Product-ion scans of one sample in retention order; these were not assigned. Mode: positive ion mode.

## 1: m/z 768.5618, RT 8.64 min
768.558:100 474.379:59 750.555:38 456.376:30 236.152:15 226.950:14 158.963:12 766.580:12 364.181:12 765.486:10

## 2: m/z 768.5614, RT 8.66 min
768.560:100 750.547:51 474.378:47 236.148:27 751.557:25 456.366:22 475.385:11 513.325:11 512.325:10 752.570:10

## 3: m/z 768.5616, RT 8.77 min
768.562:100 750.547:16 474.379:16 751.555:15 512.327:15 226.954:11 765.516:6 475.384:6 144.103:6 635.154:5

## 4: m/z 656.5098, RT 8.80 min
656.508:100 474.377:21 236.148:19 418.277:14 456.374:7 400.271:6 144.104:5 475.380:4 419.286:4 457.369:3

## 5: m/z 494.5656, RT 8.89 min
494.565:100 492.541:7 287.155:4 288.920:4 242.277:3 459.337:3 226.952:3 176.972:3 168.109:3 460.297:3

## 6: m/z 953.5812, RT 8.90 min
953.574:100 951.565:22 659.352:19 226.951:17 934.502:15 708.475:14 935.500:14 455.047:13 289.145:13 707.458:11

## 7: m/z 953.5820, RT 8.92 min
953.579:100 659.368:15 631.499:9 707.457:8 949.516:8 437.198:8 772.574:8 791.532:8 697.338:7 417.733:7

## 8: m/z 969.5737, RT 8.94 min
969.578:100 731.381:25 363.090:17 745.397:16 535.161:16 713.333:16 841.503:13 226.950:12 841.451:11 347.095:11

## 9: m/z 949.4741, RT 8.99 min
945.563:100 583.240:81 697.341:78 723.457:76 933.477:69 425.265:65 725.464:63 946.576:62 707.452:61 789.499:60

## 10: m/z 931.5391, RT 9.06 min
931.537:100 929.580:86 313.280:34 927.568:32 707.461:31 587.460:27 226.950:22 928.495:21 547.426:17 425.264:17

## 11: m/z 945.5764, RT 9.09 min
945.575:100 731.370:20 705.454:18 723.463:15 226.951:11 477.159:11 347.100:10 745.382:10 547.238:10 801.463:9

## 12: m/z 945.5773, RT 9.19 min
945.574:100 843.467:41 815.446:20 944.017:16 844.474:15 659.366:14 535.160:14 723.465:12 660.372:12 185.046:11

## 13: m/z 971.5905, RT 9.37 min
971.592:100 883.500:16 731.384:15 841.498:10 363.090:10 842.496:9 659.359:9 953.583:9 347.092:8 522.594:7

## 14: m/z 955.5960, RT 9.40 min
955.596:100 660.367:7 951.491:5 659.363:5 699.353:4 389.115:4 773.427:4 951.564:4 83.947:4 121.063:4

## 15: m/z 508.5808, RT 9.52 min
508.578:100 440.164:13 341.271:10 375.202:9 297.167:9 335.118:9 373.219:9 449.753:8 347.153:8 162.137:8

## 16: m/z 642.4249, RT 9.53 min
642.420:100 560.490:17 226.953:16 640.423:15 560.521:12 534.283:11 278.889:10 582.277:10 363.092:9 184.889:9

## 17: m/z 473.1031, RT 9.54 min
471.105:100 473.102:71 172.116:26 116.054:12 173.117:6 471.330:6 286.037:5 252.936:4 268.023:4 307.158:4

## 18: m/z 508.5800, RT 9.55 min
508.581:100 471.105:16 256.312:8 171.116:8 184.892:8 302.983:7 327.831:7 356.162:7 158.966:7 327.035:7

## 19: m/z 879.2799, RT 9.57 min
471.105:100 473.102:50 472.108:19 474.105:14 172.115:10 475.096:6 286.035:6 173.118:4

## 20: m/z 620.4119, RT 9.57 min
620.411:100 617.527:13 618.419:13 280.917:11 196.073:10 409.802:10 509.469:10 585.374:9 187.061:9 264.282:9

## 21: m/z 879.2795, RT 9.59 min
473.102:100 471.105:83 472.108:23 474.105:17 172.116:9 475.100:6 173.119:6 116.053:5 226.948:4

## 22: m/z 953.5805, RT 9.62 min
953.580:100 659.360:16 660.382:10 690.863:9 343.144:9 661.485:8 676.206:8 615.494:8 97.028:8 631.483:8

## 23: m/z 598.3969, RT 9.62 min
598.395:100 507.198:9 358.374:8 551.739:8 557.307:7 582.559:7 157.103:7 240.899:7 588.396:7 596.429:7

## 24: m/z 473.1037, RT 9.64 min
471.105:100 473.101:69 172.116:26 471.329:6 286.037:4

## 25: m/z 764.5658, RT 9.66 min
764.564:100 746.564:57 747.566:43 236.149:36 474.382:27 718.527:25 719.526:23 636.490:21 748.568:20 728.535:19

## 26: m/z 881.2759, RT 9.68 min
471.103:100 473.102:67 472.115:18 116.053:17 286.042:15 474.111:13 475.111:13 879.455:11 575.439:10 878.448:10

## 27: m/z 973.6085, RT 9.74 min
973.607:100 731.380:50 575.268:38 659.360:33 971.582:30 347.099:28 363.087:23 477.158:20 226.954:18 364.099:18

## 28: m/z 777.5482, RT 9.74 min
750.552:100 777.546:87 774.917:23 474.374:21 774.875:21 226.948:18 513.323:18 368.176:17 144.100:17 523.598:17

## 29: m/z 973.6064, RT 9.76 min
973.606:100 971.583:20 731.391:19 955.601:13 787.450:12 702.865:11 363.082:11 463.139:11 843.475:10 732.374:10

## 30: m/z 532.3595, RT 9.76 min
532.355:100 226.954:12 251.147:10 158.967:9 510.268:8 388.687:8 313.268:8 521.376:8 188.096:7 339.189:7

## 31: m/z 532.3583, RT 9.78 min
532.358:100 329.247:16 423.185:6 318.780:6 184.889:6 254.051:6 395.730:6 296.882:6 333.840:6 169.192:5

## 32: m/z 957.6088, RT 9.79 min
957.612:100 954.593:36 953.574:28 955.589:23 226.953:14 682.350:13 209.154:12 681.365:12 465.225:11 659.343:11

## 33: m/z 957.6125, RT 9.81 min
957.607:100 659.367:23 955.574:19 681.335:17 954.578:17 953.570:16 465.224:9 375.266:8 144.066:8 156.102:8

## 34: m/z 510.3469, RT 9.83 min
508.581:100 510.345:48 144.086:4 238.916:4 508.447:4

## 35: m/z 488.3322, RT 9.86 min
488.330:100 486.339:9 133.099:9 352.902:8 458.051:8 189.007:8 385.793:7 486.512:7 455.792:7 485.387:7

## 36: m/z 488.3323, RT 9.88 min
488.329:100 486.353:21 485.339:17 232.130:9 360.155:8 470.387:8 373.215:8 477.345:8 351.695:7 298.166:7

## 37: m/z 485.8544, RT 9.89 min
483.560:100 329.183:81 453.767:81 482.111:80 201.063:75 477.854:73 175.098:70 334.346:69 210.120:67 422.804:66

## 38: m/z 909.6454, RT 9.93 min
909.645:100 283.017:20 362.921:15 516.234:11 629.275:11 770.853:10 133.003:10 420.908:10 341.274:9 273.166:9

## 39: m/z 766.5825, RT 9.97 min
766.581:100 764.571:56 748.575:53 474.380:40 732.571:38 236.147:33 226.954:32 749.579:31 475.383:24 730.569:24

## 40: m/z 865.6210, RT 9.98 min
865.620:100 226.953:14 235.133:7 795.389:7 727.880:7 863.421:7 550.265:7 481.316:6 611.468:6 795.441:6

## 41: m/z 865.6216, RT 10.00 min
865.621:100 226.952:16 474.379:11 320.858:8 837.485:7 863.443:7 862.497:6 611.463:6 733.543:6 521.157:6

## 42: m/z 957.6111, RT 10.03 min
957.612:100 955.594:38 954.715:14 226.950:13 915.427:12 659.364:11 620.424:10 909.534:10 345.025:10 246.073:9

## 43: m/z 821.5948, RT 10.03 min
821.595:100 819.597:13 732.519:12 494.566:9 474.379:8 566.408:7 818.624:7 456.378:7 804.649:6 237.154:6

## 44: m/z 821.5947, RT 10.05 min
821.596:100 731.506:18 818.581:12 800.632:12 819.590:12 804.631:10 236.144:10 818.594:9 301.088:7 507.158:7

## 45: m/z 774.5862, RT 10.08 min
474.378:100 756.582:95 772.572:63 236.148:48 774.586:44 758.578:41 522.608:32 757.580:32 686.500:31 518.347:28

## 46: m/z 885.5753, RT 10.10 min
495.300:100 496.303:47 413.266:40 494.566:40 885.569:11 414.268:10 497.301:9 495.570:8 821.591:6 467.551:5

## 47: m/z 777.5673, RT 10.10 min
777.568:100 756.574:11 226.955:11 757.577:11 775.583:9 474.376:8 518.348:8 305.171:8 774.879:6 775.877:6

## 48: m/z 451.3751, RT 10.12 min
451.377:100 413.269:11 449.309:5 414.274:4 270.972:4 268.958:4 449.196:4 313.099:4 351.058:4 295.328:4

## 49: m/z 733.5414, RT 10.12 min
733.541:100 522.599:6 491.314:5 419.281:5 166.092:5 336.194:5 226.952:5 452.382:5 448.829:5 263.156:4

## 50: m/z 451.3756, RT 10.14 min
451.376:100 413.266:15 381.295:8 449.255:5 340.187:4 414.264:4 411.202:3 201.049:3 188.039:3 448.235:3

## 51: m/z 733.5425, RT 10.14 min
733.542:100 419.285:5 356.835:4 601.856:4 183.108:4 226.947:4 438.204:4 497.292:4 523.595:4 524.607:4

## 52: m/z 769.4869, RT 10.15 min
769.487:100 766.579:58 491.265:58 226.954:48 474.386:47 236.149:31 498.898:26 749.568:25 756.574:23 261.219:21

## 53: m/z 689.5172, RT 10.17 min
689.515:100 73.055:6 221.146:6 371.138:5 686.435:5 199.109:4 600.762:4 668.439:4 671.427:4 686.951:4

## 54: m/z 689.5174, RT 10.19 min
689.517:100 369.201:4 454.327:3 552.750:3 116.070:3 456.846:3 226.957:3 551.847:3 420.884:3 619.453:3

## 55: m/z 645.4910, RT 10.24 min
645.491:100 226.959:5 442.889:5 642.422:4 643.391:4 572.296:3 470.228:3 443.896:3 511.839:3 138.126:3

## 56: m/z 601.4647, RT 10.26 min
601.466:100 598.399:8 360.200:5 388.864:5 430.910:5 484.473:4 500.332:4 90.979:4 332.823:4 295.239:4

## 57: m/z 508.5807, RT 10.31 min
508.580:100 226.948:4 318.798:3 306.893:3 302.173:3 97.108:3 506.574:3 227.006:2 310.098:2 506.324:2

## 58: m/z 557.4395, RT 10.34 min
557.437:100 365.896:12 554.885:11 282.102:10 336.825:8 501.802:8 426.212:8 242.151:8 554.374:8 302.159:8

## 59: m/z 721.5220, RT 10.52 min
721.519:100 226.949:25 719.478:20 718.815:13 242.926:11 244.934:10 155.067:9 282.108:9 687.461:9 322.147:9

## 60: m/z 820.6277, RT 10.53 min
820.628:100 733.563:85 734.570:55 480.548:49 474.376:40 817.597:40 475.376:30 801.614:29 816.603:26 782.596:25

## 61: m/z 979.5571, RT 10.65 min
911.570:100 912.572:56 913.578:24 226.951:13 158.962:11 631.327:8 683.358:7 933.555:7 729.467:6 632.332:6

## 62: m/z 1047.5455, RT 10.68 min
911.566:100 912.574:63 914.599:15 430.905:11 362.933:9 372.803:9 913.576:9 519.848:8 285.249:8 437.177:8

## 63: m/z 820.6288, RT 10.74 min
820.626:100 800.599:50 733.561:47 801.616:34 818.608:33 474.378:29 734.560:28 226.950:27 784.606:26 236.147:18

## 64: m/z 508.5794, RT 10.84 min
508.578:100 506.565:4 226.950:3 271.319:2 256.264:2 270.316:2 506.446:2 487.073:2 137.052:1 197.064:1

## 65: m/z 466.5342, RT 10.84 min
466.533:100 184.889:10 116.050:9 385.178:7 278.201:7 430.921:7 464.512:7 431.835:6 252.876:6 137.131:5

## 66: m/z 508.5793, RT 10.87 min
508.581:100 256.262:7 284.297:5 256.301:5 506.565:5 506.355:3 226.946:3 206.118:2 501.798:2 307.905:2

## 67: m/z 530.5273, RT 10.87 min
530.527:100 226.947:28 528.546:15 158.962:14 270.317:8 184.897:7 496.325:7 211.218:6 273.198:6 396.250:6

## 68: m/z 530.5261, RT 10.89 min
530.525:100 226.951:25 469.800:9 528.552:9 153.083:7 158.959:7 527.390:7 447.896:6 465.779:6 339.159:6

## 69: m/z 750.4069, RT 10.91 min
709.382:100 710.384:59 711.382:50 712.384:29 226.948:6 713.387:5

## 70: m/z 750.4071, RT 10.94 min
709.381:100 711.382:56 710.385:44 712.387:25 693.352:5 695.341:5 474.382:5 494.564:5

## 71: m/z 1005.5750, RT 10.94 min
937.587:100 938.593:67 494.567:48 495.569:32 939.596:27 226.949:17 659.365:14 959.563:10 940.598:10 496.574:10

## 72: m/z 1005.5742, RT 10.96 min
937.585:100 938.586:48 494.567:48 495.571:24 939.592:23 226.950:14 659.362:13 681.334:13 430.914:11 362.930:10

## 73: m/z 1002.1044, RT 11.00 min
494.565:100 937.590:27 495.569:24 938.589:22 667.052:8 960.592:7 226.951:6 939.631:6 681.346:6 226.986:5

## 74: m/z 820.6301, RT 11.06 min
820.627:100 226.951:40 818.613:39 802.617:32 236.148:30 474.373:23 475.382:20 733.555:20 753.545:19 735.525:17

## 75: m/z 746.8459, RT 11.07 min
709.379:100 710.384:35 711.378:14 693.345:6

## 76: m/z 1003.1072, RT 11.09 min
494.565:100 495.565:60 937.579:30 226.949:23 938.587:15 702.857:12 320.862:10 430.915:10 158.968:9 592.825:9

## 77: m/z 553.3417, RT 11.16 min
497.278:100 498.284:56 499.284:13 550.627:13 441.218:11 226.951:10 508.544:7 142.944:6 309.129:5 553.342:5

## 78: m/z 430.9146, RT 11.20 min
226.951:100 158.963:19 362.920:10 294.937:10 155.032:9 177.095:8 317.917:8 429.343:8 144.100:8 373.311:7

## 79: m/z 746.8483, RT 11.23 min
709.382:100 710.385:36 711.380:14

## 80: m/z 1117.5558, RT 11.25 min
471.108:100 473.104:72 472.111:29 474.101:26 242.931:12 915.308:12 473.281:12 475.094:12 1026.093:12 1117.549:11

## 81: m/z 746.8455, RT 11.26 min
709.382:100 710.386:34 711.380:16 693.350:4

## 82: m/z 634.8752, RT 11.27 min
226.953:100 362.928:77 430.915:56 498.902:29 158.964:23 294.936:14 547.306:13 195.099:12 566.890:11 227.955:10

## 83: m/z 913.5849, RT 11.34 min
913.585:100 631.326:17 494.568:15 226.950:12 911.581:9 403.378:6 339.310:6 685.369:6 910.629:5 887.570:5

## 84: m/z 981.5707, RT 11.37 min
913.588:100 914.590:43 915.596:23 226.952:14 632.327:9 495.563:9 494.559:8 158.970:8 631.312:7 916.605:7

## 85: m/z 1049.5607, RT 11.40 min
913.589:100 914.596:43 915.601:19 232.915:13 632.320:12 659.352:11 226.952:10 353.049:9 887.588:9 430.913:9

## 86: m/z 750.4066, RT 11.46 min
709.382:100 710.383:45 711.379:35 712.381:17 746.847:5 747.844:5 713.387:5 494.565:5

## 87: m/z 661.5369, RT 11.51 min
661.535:100 252.874:16 439.381:15 294.942:15 461.354:12 183.177:10 420.212:10 343.226:10 438.225:10 226.948:9

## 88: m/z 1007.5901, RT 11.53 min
939.603:100 940.603:62 941.610:32 1005.722:9 226.952:9 362.929:9 494.562:8 702.866:7 659.363:7 944.673:7

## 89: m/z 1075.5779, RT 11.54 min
939.598:100 940.604:47 941.600:14 570.384:6 660.365:6 1029.571:6 347.116:6 936.150:6 461.157:5 683.353:5

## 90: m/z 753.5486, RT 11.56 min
753.549:100 709.382:71 711.377:62 710.382:54 497.311:30 712.384:26 694.358:14 693.347:12 713.388:11 498.313:11

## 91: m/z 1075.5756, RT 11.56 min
939.600:100 940.605:71 941.601:25 362.925:23 359.136:8 433.235:8 494.570:8 961.588:8 885.323:8 430.906:8

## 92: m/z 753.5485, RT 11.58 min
753.548:100 711.381:60 709.380:52 710.384:41 712.379:26 497.307:16 498.313:9 713.389:5 313.274:5 693.353:5

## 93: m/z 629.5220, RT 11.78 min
629.524:100 430.909:28 373.282:22 226.951:20 362.929:16 625.631:12 626.643:10 627.630:10 624.620:9 158.965:9

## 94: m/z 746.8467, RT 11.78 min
709.381:100 710.388:36 746.845:31 494.563:22 711.379:13 226.949:11 693.344:10 744.835:8 710.478:6 362.929:6

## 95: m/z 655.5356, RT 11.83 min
655.536:100 373.283:23 226.953:13 653.480:13 136.083:12 158.967:10 312.312:10 625.687:9 652.680:9 195.139:9

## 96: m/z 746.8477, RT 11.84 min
709.382:100 710.390:24 494.571:19 495.568:11 711.377:9 226.954:8 490.367:8 746.848:7 710.220:5 496.590:5

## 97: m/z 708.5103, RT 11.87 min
495.265:100 708.508:66 663.455:59 551.324:40 664.458:38 496.272:33 474.376:26 706.559:23 439.201:20 607.392:19

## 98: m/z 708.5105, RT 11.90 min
708.510:100 663.453:99 495.266:55 664.457:47 551.327:35 496.271:34 607.391:24 552.330:19 439.202:17 706.559:16

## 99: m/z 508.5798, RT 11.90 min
508.581:100 243.961:11 506.540:9 505.488:8 354.070:8 158.963:6 365.409:6 505.421:6 171.069:6 226.949:6

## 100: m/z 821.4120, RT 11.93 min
685.434:100 686.439:49 161.107:18 226.948:11 162.112:11 687.443:10 753.547:7 121.076:7 236.155:7 672.238:7

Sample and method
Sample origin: Cyanobacteria
Acquired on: maXis
Preparation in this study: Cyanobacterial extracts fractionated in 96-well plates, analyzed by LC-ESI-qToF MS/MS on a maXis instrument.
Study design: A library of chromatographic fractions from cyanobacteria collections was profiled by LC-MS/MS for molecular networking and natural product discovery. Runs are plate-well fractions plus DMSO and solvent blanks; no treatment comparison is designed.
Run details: method: LC-ESI-qToF MS/MS, maXis
Title: Cyanobacteria
